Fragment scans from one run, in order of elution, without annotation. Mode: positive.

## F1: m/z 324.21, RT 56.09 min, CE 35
m/z (Th);int
268.15;1.000
212.08;0.031

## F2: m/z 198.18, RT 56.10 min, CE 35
m/z (Th);int
96.93;1.000
82.81;0.920
106.85;0.735
120.97;0.589
68.87;0.564
80.87;0.529
92.89;0.525
94.92;0.475
110.95;0.406
99.85;0.375

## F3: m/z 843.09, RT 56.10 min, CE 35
m/z (Th);int
639.07;1.000
757.77;0.559
647.00;0.278
827.34;0.215
351.23;0.184
842.73;0.140
824.57;0.119
550.14;0.096

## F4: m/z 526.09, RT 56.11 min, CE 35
m/z (Th);int
509.07;1.000
366.98;0.821
327.26;0.680
507.27;0.652
526.03;0.377
516.80;0.319
309.27;0.257
235.00;0.254
489.39;0.253
490.13;0.232

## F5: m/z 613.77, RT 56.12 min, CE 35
m/z (Th);int
307.43;1.000
596.13;0.874
595.07;0.842
567.57;0.407
592.34;0.307
604.34;0.206
327.14;0.202
203.39;0.177
305.29;0.163
473.48;0.154

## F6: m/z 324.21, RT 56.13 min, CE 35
m/z (Th);int
268.13;1.000
212.05;0.032

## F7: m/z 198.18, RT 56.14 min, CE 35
m/z (Th);int
96.88;1.000
82.88;0.903
106.94;0.583
121.00;0.583
92.92;0.466
94.98;0.447
68.91;0.436
80.83;0.426
110.93;0.391
113.93;0.365

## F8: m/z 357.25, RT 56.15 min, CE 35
m/z (Th);int
339.26;1.000
321.15;0.143
315.91;0.125
298.95;0.036
297.05;0.026
340.14;0.022

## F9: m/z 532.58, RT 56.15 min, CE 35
m/z (Th);int
282.34;1.000
515.26;0.523
514.06;0.346
496.70;0.162
523.09;0.147
283.23;0.127
195.18;0.125
295.44;0.115
420.13;0.099
299.15;0.099

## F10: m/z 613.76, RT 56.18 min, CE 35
m/z (Th);int
306.30;1.000
307.39;0.640
415.36;0.573
454.97;0.536
551.21;0.367
594.95;0.367
281.21;0.341
465.30;0.313
370.14;0.294
435.47;0.237

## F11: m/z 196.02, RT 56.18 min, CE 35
m/z (Th);int
154.89;1.000
139.00;0.447
178.06;0.184
175.28;0.142
137.92;0.129
186.70;0.086
168.02;0.048
178.90;0.048
95.06;0.043
108.96;0.043

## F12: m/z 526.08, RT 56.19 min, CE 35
m/z (Th);int
509.10;1.000
367.15;0.721
409.32;0.412
385.12;0.392
487.90;0.299
507.54;0.273
309.36;0.243
327.18;0.219
411.20;0.218
418.60;0.203

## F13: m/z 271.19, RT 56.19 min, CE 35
m/z (Th);int
253.12;1.000
229.07;0.190
147.10;0.165
229.96;0.060
211.06;0.058
213.06;0.057
225.26;0.048
201.11;0.043
94.82;0.040
235.09;0.039

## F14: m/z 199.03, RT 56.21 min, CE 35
m/z (Th);int
157.99;1.000
82.91;0.948
96.93;0.885
110.75;0.702
181.09;0.594
106.92;0.553
80.86;0.548
120.97;0.532
68.88;0.447
92.92;0.349

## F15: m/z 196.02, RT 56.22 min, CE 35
m/z (Th);int
154.82;1.000
175.33;0.289
139.03;0.272
179.01;0.164
138.18;0.138
184.19;0.137
178.06;0.121
132.93;0.054
109.99;0.053
160.82;0.052

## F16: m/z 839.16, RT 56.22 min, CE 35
m/z (Th);int
394.04;1.000
821.03;0.822
266.91;0.769
746.63;0.543
830.48;0.398
604.07;0.395
796.42;0.299
311.36;0.299
605.29;0.298
827.16;0.298

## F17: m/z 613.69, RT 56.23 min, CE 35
m/z (Th);int
595.52;1.000
584.21;0.454
349.62;0.330
534.16;0.317
306.51;0.305
511.22;0.285
578.67;0.251
455.09;0.248
567.30;0.244
548.94;0.235

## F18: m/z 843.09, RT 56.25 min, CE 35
m/z (Th);int
825.76;1.000
819.51;0.499
796.81;0.392
741.68;0.315
533.29;0.307
807.31;0.203
500.27;0.176
586.79;0.168
454.20;0.156
805.39;0.104

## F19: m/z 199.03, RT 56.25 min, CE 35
m/z (Th);int
157.81;1.000
96.95;0.898
82.91;0.798
106.90;0.607
120.98;0.558
181.07;0.545
94.95;0.437
110.99;0.373
99.98;0.351
92.94;0.344

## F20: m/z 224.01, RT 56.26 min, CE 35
m/z (Th);int
182.80;1.000
200.79;0.080
208.07;0.069
207.07;0.067
206.03;0.023

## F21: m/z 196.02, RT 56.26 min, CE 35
m/z (Th);int
154.88;1.000
139.00;0.360
175.25;0.201
184.21;0.138
178.09;0.134
137.97;0.107
186.44;0.107
161.08;0.091
93.02;0.077
151.83;0.064

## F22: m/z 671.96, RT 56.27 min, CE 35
m/z (Th);int
653.99;1.000
634.06;0.887
567.40;0.526
460.41;0.520
585.39;0.417
513.04;0.334
616.85;0.296
642.97;0.294
625.65;0.274
636.21;0.250

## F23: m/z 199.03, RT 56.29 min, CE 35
m/z (Th);int
96.91;1.000
82.93;0.892
157.96;0.879
120.99;0.534
110.96;0.533
181.08;0.470
80.84;0.426
68.88;0.350
106.96;0.339
113.95;0.332

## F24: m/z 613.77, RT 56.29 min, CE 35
m/z (Th);int
596.21;1.000
473.34;0.999
308.75;0.975
571.65;0.670
576.10;0.615
595.48;0.607
599.62;0.586
307.43;0.494
594.12;0.469
177.01;0.451

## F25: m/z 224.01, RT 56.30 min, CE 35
m/z (Th);int
182.79;1.000
200.74;0.097
208.10;0.088
207.01;0.060
205.90;0.024

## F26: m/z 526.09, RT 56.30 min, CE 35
m/z (Th);int
508.31;1.000
309.23;0.796
507.58;0.596
509.28;0.445
494.11;0.394
489.47;0.391
218.93;0.328
467.04;0.245
484.66;0.226
490.08;0.219

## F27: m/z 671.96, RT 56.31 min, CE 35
m/z (Th);int
455.21;1.000
672.25;0.428
611.78;0.317
635.87;0.274
415.32;0.261
628.24;0.238
476.06;0.172
289.44;0.169
592.21;0.148
637.34;0.145

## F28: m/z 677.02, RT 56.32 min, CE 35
m/z (Th);int
337.46;1.000
382.10;0.765
369.18;0.565
659.83;0.460
648.24;0.451
659.12;0.363
536.49;0.360
571.98;0.308
651.54;0.289
630.59;0.279

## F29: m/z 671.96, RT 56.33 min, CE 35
m/z (Th);int
654.52;1.000
496.07;0.853
652.96;0.590
625.66;0.542
351.50;0.508
473.01;0.467
513.18;0.444
545.51;0.442
540.84;0.417
573.06;0.349

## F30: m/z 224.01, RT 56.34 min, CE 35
m/z (Th);int
182.82;1.000
207.10;0.102
208.09;0.088
200.70;0.060
206.30;0.033
196.01;0.023

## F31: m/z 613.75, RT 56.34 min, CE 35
m/z (Th);int
595.30;1.000
307.24;0.592
415.13;0.419
331.23;0.378
583.56;0.321
596.08;0.295
594.53;0.282
306.33;0.279
596.71;0.270
367.31;0.245

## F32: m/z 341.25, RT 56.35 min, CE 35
m/z (Th);int
323.21;1.000
305.34;0.084
247.14;0.042
299.82;0.040
122.96;0.033
120.97;0.033
196.98;0.031
283.26;0.029
109.09;0.029
229.08;0.027

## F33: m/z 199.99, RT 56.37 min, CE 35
m/z (Th);int
158.79;1.000
181.85;0.098
122.02;0.036
95.87;0.029
164.16;0.025
83.96;0.023
93.92;0.023

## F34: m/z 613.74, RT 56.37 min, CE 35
m/z (Th);int
473.03;1.000
308.56;0.953
354.49;0.920
595.29;0.777
553.09;0.632
355.41;0.580
596.26;0.559
305.59;0.540
361.00;0.524
455.02;0.522

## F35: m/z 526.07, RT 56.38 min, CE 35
m/z (Th);int
508.53;1.000
509.43;0.761
367.27;0.625
327.20;0.555
513.51;0.449
480.15;0.285
385.35;0.243
369.03;0.235
481.45;0.213
507.42;0.199

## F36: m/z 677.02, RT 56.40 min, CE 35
m/z (Th);int
640.81;1.000
652.99;0.940
651.09;0.826
461.42;0.646
235.05;0.568
658.24;0.553
617.12;0.533
633.68;0.445
363.31;0.435
670.86;0.403

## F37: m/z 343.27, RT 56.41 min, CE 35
m/z (Th);int
325.21;1.000
301.92;0.044

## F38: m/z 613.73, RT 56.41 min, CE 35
m/z (Th);int
587.74;1.000
596.37;0.930
613.37;0.742
455.18;0.600
415.19;0.506
595.27;0.479
306.96;0.425
349.43;0.376
538.52;0.323
586.49;0.321

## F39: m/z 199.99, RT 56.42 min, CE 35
m/z (Th);int
158.79;1.000
182.01;0.034
98.07;0.026
122.06;0.025
176.82;0.025
83.89;0.024
69.80;0.023
96.90;0.023
92.93;0.021

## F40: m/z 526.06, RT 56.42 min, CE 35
m/z (Th);int
509.52;1.000
385.16;0.674
367.19;0.542
507.47;0.537
508.38;0.413
309.29;0.337
371.20;0.308
177.10;0.241
265.04;0.214
327.33;0.210

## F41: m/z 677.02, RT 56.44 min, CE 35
m/z (Th);int
658.19;1.000
641.93;0.977
676.96;0.633
631.29;0.613
616.97;0.595
645.10;0.578
654.29;0.558
659.29;0.522
487.10;0.488
618.03;0.468

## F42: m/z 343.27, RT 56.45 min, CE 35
m/z (Th);int
325.23;1.000
307.23;0.055
302.04;0.026
247.28;0.022
323.29;0.021

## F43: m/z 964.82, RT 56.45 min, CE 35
m/z (Th);int
908.01;1.000
930.51;0.389
805.55;0.337
906.28;0.323
665.49;0.192
637.47;0.178
909.83;0.130

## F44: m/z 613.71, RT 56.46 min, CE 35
m/z (Th);int
415.30;1.000
307.44;0.751
613.54;0.632
595.00;0.475
567.47;0.472
305.40;0.404
591.09;0.390
281.47;0.356
605.09;0.341
308.58;0.328

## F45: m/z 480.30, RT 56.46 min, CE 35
m/z (Th);int
462.27;1.000
435.31;0.970
438.97;0.534
367.79;0.395
256.24;0.392
442.10;0.390
463.31;0.367
366.16;0.310
444.17;0.284
375.95;0.204

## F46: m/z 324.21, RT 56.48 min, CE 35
m/z (Th);int
268.11;1.000
212.04;0.033

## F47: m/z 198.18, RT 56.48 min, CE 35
m/z (Th);int
96.86;1.000
82.85;0.910
92.89;0.537
121.00;0.528
106.94;0.509
68.83;0.396
94.93;0.368
113.97;0.367
99.84;0.340
80.90;0.329

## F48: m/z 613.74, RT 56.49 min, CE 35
m/z (Th);int
307.29;1.000
601.46;0.421
308.24;0.396
596.98;0.331
595.93;0.304
455.21;0.275
350.27;0.234
572.66;0.199
415.89;0.199
428.33;0.162

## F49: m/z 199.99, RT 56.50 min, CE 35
m/z (Th);int
158.81;1.000
182.00;0.084
122.03;0.034
82.99;0.033
84.00;0.030
107.99;0.029
157.89;0.027
96.97;0.022
121.14;0.022
112.03;0.021

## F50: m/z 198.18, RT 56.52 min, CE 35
m/z (Th);int
96.89;1.000
82.88;0.976
68.86;0.531
80.84;0.520
121.03;0.498
92.98;0.493
94.94;0.479
110.90;0.452
114.05;0.425
106.97;0.416

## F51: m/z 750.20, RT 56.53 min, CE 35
m/z (Th);int
693.50;1.000
669.37;0.838
732.25;0.672
705.38;0.489
663.45;0.485
586.11;0.412
692.46;0.336
624.81;0.307
733.63;0.293
703.99;0.280

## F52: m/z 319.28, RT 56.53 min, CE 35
m/z (Th);int
178.96;1.000
301.14;0.500
277.79;0.258
263.21;0.180
116.84;0.128
272.90;0.122
140.95;0.117
283.60;0.107
282.49;0.106
256.77;0.091

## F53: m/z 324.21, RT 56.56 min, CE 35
m/z (Th);int
268.11;1.000
212.12;0.028

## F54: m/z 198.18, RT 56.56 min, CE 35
m/z (Th);int
82.94;1.000
96.86;0.931
106.96;0.680
121.00;0.604
68.88;0.573
94.93;0.480
92.96;0.474
80.79;0.436
99.89;0.389
128.04;0.316

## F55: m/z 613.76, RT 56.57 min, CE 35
m/z (Th);int
595.53;1.000
415.22;0.555
573.12;0.450
455.16;0.421
486.25;0.392
307.35;0.365
613.66;0.309
445.31;0.258
331.28;0.232
195.10;0.222

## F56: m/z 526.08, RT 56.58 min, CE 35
m/z (Th);int
508.12;1.000
509.16;0.503
517.70;0.237
480.24;0.226
309.28;0.207
490.27;0.159
327.22;0.137
283.96;0.120
493.91;0.101
482.86;0.097

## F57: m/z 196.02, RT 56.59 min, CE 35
m/z (Th);int
154.87;1.000
139.02;0.530
137.81;0.191
175.43;0.172
177.98;0.148
154.16;0.132
140.01;0.114
80.90;0.107
132.99;0.094
134.14;0.080

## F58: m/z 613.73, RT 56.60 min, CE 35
m/z (Th);int
307.09;1.000
455.06;0.321
349.58;0.281
265.07;0.268
397.01;0.247
567.24;0.230
510.99;0.220
305.49;0.190
409.67;0.172
278.92;0.149

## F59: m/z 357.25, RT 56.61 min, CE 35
m/z (Th);int
339.20;1.000
321.25;0.149
315.85;0.145
245.11;0.040
171.07;0.035
311.00;0.034
263.22;0.030
301.45;0.022

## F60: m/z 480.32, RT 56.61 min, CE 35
m/z (Th);int
462.25;1.000
352.72;0.750
407.20;0.580
465.41;0.503
336.57;0.445
457.33;0.422
452.52;0.420
376.02;0.378
438.12;0.353
431.64;0.340

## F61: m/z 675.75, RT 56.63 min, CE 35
m/z (Th);int
657.67;1.000
629.16;0.559
667.60;0.536
559.57;0.512
675.53;0.326
655.38;0.315
641.28;0.265
647.79;0.260
643.41;0.242
612.99;0.195

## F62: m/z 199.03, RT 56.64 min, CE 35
m/z (Th);int
157.87;1.000
96.89;0.750
82.91;0.684
106.89;0.535
110.92;0.521
181.09;0.366
68.87;0.353
80.93;0.323
120.98;0.322
94.98;0.320

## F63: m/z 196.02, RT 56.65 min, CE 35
m/z (Th);int
154.95;1.000
139.06;0.362
177.99;0.188
175.23;0.150
134.10;0.106
186.71;0.085
152.13;0.076
137.88;0.075
178.90;0.069
88.86;0.056

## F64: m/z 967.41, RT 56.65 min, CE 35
m/z (Th);int
967.26;1.000
781.20;0.875
929.65;0.680
951.82;0.401
697.83;0.355
935.56;0.311
949.33;0.272
611.29;0.265
701.70;0.218
950.62;0.201

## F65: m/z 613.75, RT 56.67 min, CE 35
m/z (Th);int
307.36;1.000
596.31;0.428
481.20;0.367
457.09;0.351
597.03;0.340
535.22;0.293
380.99;0.271
529.54;0.257
614.00;0.242
578.88;0.219

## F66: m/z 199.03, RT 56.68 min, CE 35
m/z (Th);int
96.95;1.000
158.01;0.988
82.93;0.954
110.89;0.631
106.86;0.521
68.95;0.474
181.13;0.440
92.92;0.420
94.97;0.368
80.88;0.334

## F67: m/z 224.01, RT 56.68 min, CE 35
m/z (Th);int
182.81;1.000
207.11;0.095
208.02;0.080
200.81;0.047
206.20;0.036
152.92;0.029

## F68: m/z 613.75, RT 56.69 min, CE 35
m/z (Th);int
594.98;1.000
567.64;0.926
307.52;0.565
305.35;0.560
604.90;0.444
349.14;0.402
310.81;0.398
455.40;0.398
397.26;0.375
283.32;0.356

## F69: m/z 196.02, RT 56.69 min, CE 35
m/z (Th);int
154.90;1.000
139.01;0.368
178.01;0.309
175.34;0.184
137.95;0.181
183.93;0.122
153.93;0.099
161.10;0.087
121.15;0.057
109.06;0.050

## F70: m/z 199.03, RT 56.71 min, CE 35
m/z (Th);int
157.91;1.000
96.91;0.636
82.90;0.601
181.08;0.534
106.93;0.525
120.97;0.449
111.00;0.428
80.80;0.402
94.93;0.386
68.87;0.364

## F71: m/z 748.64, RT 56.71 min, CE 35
m/z (Th);int
730.36;1.000
417.12;0.477
731.32;0.383
689.23;0.382
615.13;0.382
744.74;0.336
582.42;0.330
533.18;0.287
748.47;0.283
338.40;0.231

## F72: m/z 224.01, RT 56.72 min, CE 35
m/z (Th);int
182.88;1.000
207.91;0.090
200.80;0.074
207.09;0.067
206.12;0.034

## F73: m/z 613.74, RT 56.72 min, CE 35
m/z (Th);int
305.44;1.000
307.39;0.758
596.41;0.643
349.55;0.449
455.06;0.432
567.60;0.389
564.00;0.271
415.20;0.258
600.38;0.231
595.43;0.211

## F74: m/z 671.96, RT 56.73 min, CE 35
m/z (Th);int
415.29;1.000
671.64;0.852
663.45;0.707
654.15;0.514
650.88;0.489
653.44;0.458
308.57;0.392
655.06;0.326
525.93;0.324
220.98;0.304

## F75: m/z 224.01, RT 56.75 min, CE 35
m/z (Th);int
182.86;1.000
207.03;0.092
208.08;0.048
206.01;0.041
200.86;0.039

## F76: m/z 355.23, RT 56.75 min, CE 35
m/z (Th);int
337.17;1.000
313.75;0.776
327.24;0.092
331.50;0.080
319.14;0.062
338.29;0.054
297.28;0.044
309.41;0.044
217.20;0.035
261.16;0.034

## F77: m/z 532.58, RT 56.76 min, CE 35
m/z (Th);int
282.39;1.000
514.91;0.584
532.78;0.432
283.42;0.332
486.53;0.183
515.70;0.178
518.24;0.142
217.96;0.127
523.31;0.096
263.79;0.094

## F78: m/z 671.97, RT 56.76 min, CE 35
m/z (Th);int
625.64;1.000
628.95;0.585
455.13;0.585
397.12;0.521
634.34;0.513
654.02;0.469
663.66;0.446
654.82;0.395
657.93;0.360
538.80;0.296

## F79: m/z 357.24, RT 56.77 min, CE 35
m/z (Th);int
339.24;1.000
321.34;0.100
315.81;0.070
245.18;0.032
227.23;0.025
316.65;0.024
341.94;0.022
333.57;0.021

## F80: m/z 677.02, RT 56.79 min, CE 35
m/z (Th);int
646.56;1.000
618.96;0.722
658.76;0.704
481.30;0.654
661.73;0.527
659.40;0.512
648.63;0.491
658.01;0.445
294.28;0.329
323.01;0.301

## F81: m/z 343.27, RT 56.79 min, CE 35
m/z (Th);int
325.18;1.000
307.24;0.025

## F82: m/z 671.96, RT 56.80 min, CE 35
m/z (Th);int
511.00;1.000
396.96;0.894
653.23;0.717
653.93;0.712
599.59;0.428
669.00;0.405
521.24;0.379
455.55;0.367
567.21;0.354
400.36;0.350

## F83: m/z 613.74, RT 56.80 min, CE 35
m/z (Th);int
307.37;1.000
455.14;0.305
306.35;0.293
349.35;0.285
490.96;0.281
305.28;0.277
469.31;0.256
595.11;0.252
375.28;0.194
547.95;0.192

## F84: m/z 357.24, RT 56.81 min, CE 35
m/z (Th);int
339.27;1.000
315.87;0.086
321.19;0.080
283.23;0.031
341.03;0.022

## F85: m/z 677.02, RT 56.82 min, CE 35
m/z (Th);int
659.24;1.000
640.99;0.471
662.29;0.336
627.33;0.311
534.83;0.296
497.94;0.269
656.83;0.197
549.11;0.196
617.60;0.193
384.20;0.122

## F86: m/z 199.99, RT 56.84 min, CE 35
m/z (Th);int
158.78;1.000
181.90;0.074
96.89;0.044
83.90;0.037
97.90;0.027
157.23;0.027
92.94;0.024
111.96;0.022
93.90;0.021
82.85;0.020

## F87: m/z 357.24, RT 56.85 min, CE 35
m/z (Th);int
339.19;1.000
321.26;0.080
315.92;0.065
333.66;0.027
245.32;0.027
213.05;0.022

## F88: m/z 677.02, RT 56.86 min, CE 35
m/z (Th);int
639.86;1.000
658.86;0.811
619.38;0.640
677.22;0.460
659.46;0.443
570.50;0.397
499.44;0.317
420.15;0.285
547.30;0.268
509.23;0.244

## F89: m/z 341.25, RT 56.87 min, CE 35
m/z (Th);int
325.24;1.000
307.28;0.045
301.89;0.031

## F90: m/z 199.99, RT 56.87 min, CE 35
m/z (Th);int
158.90;1.000
181.85;0.129
158.23;0.086
96.89;0.054
82.48;0.052
111.92;0.044
107.94;0.040
71.83;0.037
129.10;0.037
95.82;0.032

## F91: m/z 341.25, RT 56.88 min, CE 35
m/z (Th);int
323.21;1.000
247.04;0.074
305.20;0.045
313.00;0.030
202.94;0.025
135.16;0.024
341.65;0.022
267.20;0.022
227.11;0.021

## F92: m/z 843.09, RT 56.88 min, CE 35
m/z (Th);int
710.91;1.000
825.62;0.920
643.63;0.790
421.34;0.684
824.73;0.638
672.36;0.592
312.86;0.464
639.49;0.438
666.60;0.423
840.47;0.302

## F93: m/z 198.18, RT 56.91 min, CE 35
m/z (Th);int
96.97;1.000
82.93;0.984
106.93;0.582
121.01;0.541
80.91;0.526
92.84;0.512
68.88;0.505
94.91;0.403
110.85;0.398
100.00;0.311

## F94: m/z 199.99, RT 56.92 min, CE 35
m/z (Th);int
158.92;1.000
182.08;0.087
158.21;0.080
108.00;0.053
83.98;0.042
121.98;0.038
82.81;0.037
80.93;0.036
97.91;0.035
96.99;0.029

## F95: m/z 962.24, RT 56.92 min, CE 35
m/z (Th);int
920.93;1.000
679.62;0.335
899.57;0.247
919.35;0.202
944.04;0.131
631.35;0.117
792.18;0.092
789.74;0.079

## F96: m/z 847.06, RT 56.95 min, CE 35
m/z (Th);int
829.01;1.000
591.22;0.188
519.44;0.158
790.86;0.155
751.33;0.138
323.10;0.134
827.03;0.121
801.46;0.117
278.97;0.111
720.98;0.104

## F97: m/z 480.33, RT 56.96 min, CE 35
m/z (Th);int
462.31;1.000
472.02;0.812
456.62;0.676
419.04;0.532
193.90;0.503
444.59;0.453
350.14;0.445
262.95;0.440
221.16;0.390
423.27;0.388

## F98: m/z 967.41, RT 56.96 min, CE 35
m/z (Th);int
943.77;1.000
914.56;0.749
948.77;0.639
865.40;0.326
880.09;0.279
626.71;0.216
870.99;0.199
912.67;0.183
894.73;0.169
659.95;0.166

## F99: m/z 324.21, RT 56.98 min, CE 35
m/z (Th);int
268.09;1.000
211.98;0.033

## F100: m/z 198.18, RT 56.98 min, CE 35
m/z (Th);int
82.93;1.000
96.85;0.904
120.88;0.518
107.01;0.513
68.90;0.481
80.90;0.474
94.94;0.407
92.93;0.335
99.96;0.305
111.02;0.292

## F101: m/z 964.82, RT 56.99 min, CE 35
m/z (Th);int
526.59;1.000
947.12;0.530
431.04;0.382

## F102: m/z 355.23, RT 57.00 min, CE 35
m/z (Th);int
337.18;1.000
313.89;0.632
331.57;0.118
327.21;0.082
319.43;0.064
313.16;0.049
297.21;0.044
281.03;0.037
267.13;0.037
282.42;0.034

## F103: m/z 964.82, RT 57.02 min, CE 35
m/z (Th);int
639.57;1.000
536.43;0.490
556.85;0.418
928.05;0.332
964.78;0.277
754.36;0.270

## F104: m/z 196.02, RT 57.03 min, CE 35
m/z (Th);int
154.85;1.000
139.02;0.445
178.13;0.192
175.36;0.187
138.02;0.123
151.81;0.106
154.02;0.078
167.93;0.073
161.14;0.071
184.24;0.069

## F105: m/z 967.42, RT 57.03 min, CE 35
m/z (Th);int
732.72;1.000
710.60;0.523

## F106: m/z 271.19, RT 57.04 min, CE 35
m/z (Th);int
253.13;1.000
147.00;0.156
229.17;0.083
211.21;0.081
235.08;0.064
201.00;0.064
270.81;0.063
196.97;0.056
230.06;0.044
175.02;0.042

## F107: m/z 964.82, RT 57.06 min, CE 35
m/z (Th);int
932.88;1.000
948.94;0.525
842.74;0.500
914.20;0.492
683.57;0.410
946.47;0.357
752.39;0.335

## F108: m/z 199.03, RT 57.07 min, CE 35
m/z (Th);int
157.99;1.000
96.85;0.742
82.95;0.710
106.90;0.506
111.00;0.429
68.81;0.362
180.96;0.332
80.86;0.329
94.93;0.317
120.99;0.311

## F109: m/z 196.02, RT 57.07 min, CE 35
m/z (Th);int
154.89;1.000
138.94;0.276
177.97;0.270
175.17;0.213
137.89;0.091
149.89;0.068
184.32;0.067
178.94;0.060
89.94;0.059
133.87;0.057

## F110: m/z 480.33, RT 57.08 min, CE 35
m/z (Th);int
462.75;1.000
444.19;0.693
375.92;0.287
387.50;0.254
338.22;0.239
433.97;0.226
448.55;0.225
461.77;0.218
445.55;0.214
164.63;0.209

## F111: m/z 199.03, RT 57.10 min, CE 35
m/z (Th);int
96.93;1.000
82.93;0.904
157.89;0.858
106.87;0.711
120.96;0.707
181.10;0.635
110.98;0.635
94.91;0.607
80.90;0.578
92.86;0.475

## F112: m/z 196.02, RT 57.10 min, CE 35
m/z (Th);int
154.85;1.000
138.94;0.153
175.29;0.110
137.93;0.091
178.06;0.079
151.86;0.056
184.09;0.049
167.39;0.047
132.71;0.039
89.80;0.030

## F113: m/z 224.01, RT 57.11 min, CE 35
m/z (Th);int
182.91;1.000
200.73;0.084
208.11;0.078
207.04;0.073
206.03;0.037
196.16;0.030

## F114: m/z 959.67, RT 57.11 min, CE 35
m/z (Th);int
941.07;1.000
628.80;0.573
914.26;0.466
899.77;0.274
918.12;0.274
268.78;0.141

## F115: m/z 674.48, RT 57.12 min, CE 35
m/z (Th);int
657.44;1.000
369.48;0.509
459.33;0.475
656.74;0.448
529.97;0.432
670.81;0.406
308.10;0.405
441.09;0.362
309.18;0.290
647.87;0.279

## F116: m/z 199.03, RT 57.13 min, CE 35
m/z (Th);int
82.94;1.000
96.88;0.927
157.95;0.839
94.92;0.684
68.90;0.669
181.10;0.657
106.88;0.541
110.96;0.457
80.88;0.443
121.01;0.403

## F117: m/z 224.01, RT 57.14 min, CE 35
m/z (Th);int
182.87;1.000
208.08;0.069
207.02;0.064
200.87;0.059
206.00;0.032
180.02;0.023

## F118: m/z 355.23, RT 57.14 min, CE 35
m/z (Th);int
337.17;1.000
313.87;0.747
331.63;0.146
319.29;0.125
309.23;0.075
327.20;0.070
338.12;0.060
355.45;0.043
297.15;0.041
293.45;0.041

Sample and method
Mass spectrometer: LTQ-FT (Thermo Fisher Scientific)
Run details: blank injection
Title: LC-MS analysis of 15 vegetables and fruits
